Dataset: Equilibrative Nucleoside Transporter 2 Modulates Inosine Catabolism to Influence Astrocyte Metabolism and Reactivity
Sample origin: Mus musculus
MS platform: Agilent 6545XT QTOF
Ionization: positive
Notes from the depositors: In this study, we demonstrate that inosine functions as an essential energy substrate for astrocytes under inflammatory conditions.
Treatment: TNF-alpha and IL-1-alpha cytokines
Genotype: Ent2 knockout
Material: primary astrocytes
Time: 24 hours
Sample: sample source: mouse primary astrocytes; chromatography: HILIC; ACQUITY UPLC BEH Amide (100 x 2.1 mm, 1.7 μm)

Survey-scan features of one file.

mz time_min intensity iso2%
716.433 1.38 8.8e2 -
399.347 1.38 6.6e2 -
209.154 1.38 5.5e2 -
282.146 1.38 5.4e2 -
163.148 1.38 5.0e2 -
425.362 1.38 4.4e2 -
760.459 1.38 4.2e2 -
136.039 1.38 3.3e2 -
201.102 1.39 1.5e3 -
208.170 1.39 8.4e2 -
180.175 1.39 5.2e2 -
496.304 1.39 5.2e2 -
181.159 1.39 4.1e2 -
269.159 1.39 3.7e2 -
247.114 1.39 3.4e2 -
738.446 1.39 5.7e2 -
155.107 1.39 3.6e2 -
144.065 1.40 5.6e2 -
203.139 1.40 5.0e2 -
223.977 1.40 4.4e2 -
195.100 1.40 3.5e2 -
227.127 1.40 3.1e2 -
155.070 1.41 5.0e2 -
195.138 1.41 4.5e2 -
245.188 1.41 3.0e2 -
59.049 1.41 2.7e2 -
97.065 1.42 1.3e3 -
225.132 1.42 6.6e2 -
191.071 1.42 6.5e2 -
211.133 1.42 3.8e2 -
251.125 1.42 2.7e2 -
288.217 1.43 7.7e2 -
255.090 1.43 5.4e2 -
141.091 1.43 3.6e2 -
73.085 1.43 3.3e2 -
222.113 1.44 5.9e2 -
137.097 1.44 4.0e2 -
447.344 1.44 3.8e2 -
271.074 1.44 2.9e2 -
74.060 1.44 9.6e2 -
124.076 1.44 7.1e2 -
174.044 1.44 5.2e2 -
116.071 1.44 3.3e2 -
54.034 1.44 3.0e2 -
258.973 1.44 3.0e2 -
151.114 1.44 2.8e2 -
103.086 1.45 1.1e3 -
104.107 1.45 7.4e2 -
461.134 1.45 5.9e2 -
277.085 1.45 3.3e2 -
283.950 1.46 1.5e3 -
212.165 1.46 1.1e3 -
404.087 1.46 9.5e2 -
383.989 1.46 8.9e2 -
252.157 1.46 5.9e2 -
183.102 1.46 5.5e2 -
141.065 1.46 4.1e2 -
259.967 1.46 3.4e2 -
70.065 1.46 3.1e2 -
111.044 1.47 1.4e3 -
104.071 1.47 8.5e2 -
134.082 1.47 7.9e2 -
83.050 1.47 7.6e2 -
421.328 1.47 6.2e2 -
143.117 1.47 5.3e2 -
109.064 1.47 5.0e2 -
82.998 1.47 3.6e2 -
371.264 1.48 1.1e3 -
336.974 1.48 6.3e2 -
96.045 1.48 4.7e2 -
258.181 1.48 4.6e2 -
252.107 1.48 4.1e2 -
413.265 1.48 3.3e2 -
169.133 1.48 3.1e2 -
170.118 1.48 2.9e2 -
169.096 1.49 5.2e2 -
88.076 1.49 4.6e2 -
407.188 1.49 3.3e2 -
546.999 1.49 3.9e2 -
467.246 1.49 3.5e2 -
449.358 1.49 3.4e2 -
280.162 1.49 3.2e2 -
241.030 1.50 8.0e2 -
393.246 1.50 6.5e2 -
85.028 1.50 3.6e2 -
363.162 1.50 3.4e2 -
300.968 1.51 1.6e3 -
263.013 1.51 8.8e2 -
306.977 1.51 5.4e2 -
525.016 1.51 4.0e2 -
562.971 1.51 3.4e2 -
503.035 1.52 3.0e2 -
129.023 1.54 1.2e3 -
302.966 1.54 2.9e2 -
132.102 1.54 6.1e2 -
322.950 1.54 4.7e2 -
159.007 1.55 4.5e2 -
213.032 1.58 6.1e2 -
143.030 1.58 4.0e2 -
85.910 1.59 4.3e2 -
